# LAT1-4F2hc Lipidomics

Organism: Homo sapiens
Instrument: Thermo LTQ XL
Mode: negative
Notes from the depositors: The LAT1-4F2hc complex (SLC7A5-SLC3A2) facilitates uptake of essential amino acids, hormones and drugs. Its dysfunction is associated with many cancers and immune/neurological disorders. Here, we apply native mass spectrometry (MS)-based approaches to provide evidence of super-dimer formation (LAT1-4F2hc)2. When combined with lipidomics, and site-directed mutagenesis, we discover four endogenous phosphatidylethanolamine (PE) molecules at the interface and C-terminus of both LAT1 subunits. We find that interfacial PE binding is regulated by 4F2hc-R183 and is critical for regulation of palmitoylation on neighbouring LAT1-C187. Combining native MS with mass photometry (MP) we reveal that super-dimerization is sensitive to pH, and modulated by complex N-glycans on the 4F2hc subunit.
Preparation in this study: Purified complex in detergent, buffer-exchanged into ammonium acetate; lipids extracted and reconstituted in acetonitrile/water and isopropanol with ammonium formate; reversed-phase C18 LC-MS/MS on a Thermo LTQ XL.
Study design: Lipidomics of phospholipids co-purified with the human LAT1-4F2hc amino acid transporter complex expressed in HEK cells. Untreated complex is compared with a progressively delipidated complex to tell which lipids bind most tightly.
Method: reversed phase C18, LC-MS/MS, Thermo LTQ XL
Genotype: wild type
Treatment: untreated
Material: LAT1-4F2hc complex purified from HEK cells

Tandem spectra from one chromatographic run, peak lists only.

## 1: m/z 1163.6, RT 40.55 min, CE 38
intense [30-100%]: [983.5	984.5	1001.5]
moderate [10-30%]: [821.5	839.5	1002.6]
faint [0-10%]: [803.4	822.5	840.5]

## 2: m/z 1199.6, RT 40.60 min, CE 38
intense [30-100%]: [1163.5]

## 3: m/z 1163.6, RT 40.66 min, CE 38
intense [30-100%]: [983.5	984.5	1001.5]
moderate [10-30%]: [821.5	839.5	1002.6]
faint [0-10%]: [803.4	822.5	840.5]

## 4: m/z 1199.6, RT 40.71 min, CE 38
intense [30-100%]: [1163.5]

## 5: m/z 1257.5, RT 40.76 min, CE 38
intense [30-100%]: [1221.4]
moderate [10-30%]: [1163.5	1199.4]

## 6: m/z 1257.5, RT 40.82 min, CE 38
intense [30-100%]: [1221.5]
moderate [10-30%]: [1163.7]
faint [0-10%]: [1185.6	1199.5]

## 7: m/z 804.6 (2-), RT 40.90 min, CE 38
intense [30-100%]: [744.5]
moderate [10-30%]: [678.7	736.5	743.9]
faint [0-10%]: [281.2	283.3	493.6	562.6	570.5	600.7	668.0	668.6	676.5	677.9	688.4	735.9	745.7	767.8]

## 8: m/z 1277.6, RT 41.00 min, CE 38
intense [30-100%]: [1107.0	1114.2	1140.8	1160.9	1208.9	1209.7	1243.0	1277.3]
moderate [10-30%]: [1015.2	1203.3	1233.4	1239.6]

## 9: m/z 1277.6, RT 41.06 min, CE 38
intense [30-100%]: [844.4	1208.9	1217.2	1219.0	1245.3	1259.6	1277.6]

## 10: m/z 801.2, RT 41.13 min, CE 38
intense [30-100%]: [674.6	684.5	732.5	742.5]
moderate [10-30%]: [281.2	522.5	558.7	562.6	564.7	566.7	664.1	664.9	680.5	682.4	733.4	743.6	764.8	785.0]

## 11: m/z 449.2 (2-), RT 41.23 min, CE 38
intense [30-100%]: [313.1	323.1	328.8	330.7	332.7	381.2]
moderate [10-30%]: [268.9	270.9	272.8	388.6	389.4	403.2	411.3]
faint [0-10%]: [361.2	390.6	407.2	413.2	431.3]

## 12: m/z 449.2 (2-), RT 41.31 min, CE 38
intense [30-100%]: [313.3	330.8	332.7	381.3	389.1]
moderate [10-30%]: [212.8	270.9	272.9	322.9	328.8	390.6	405.3	411.2	429.0	431.4	433.4]
faint [0-10%]: [268.8	406.4]
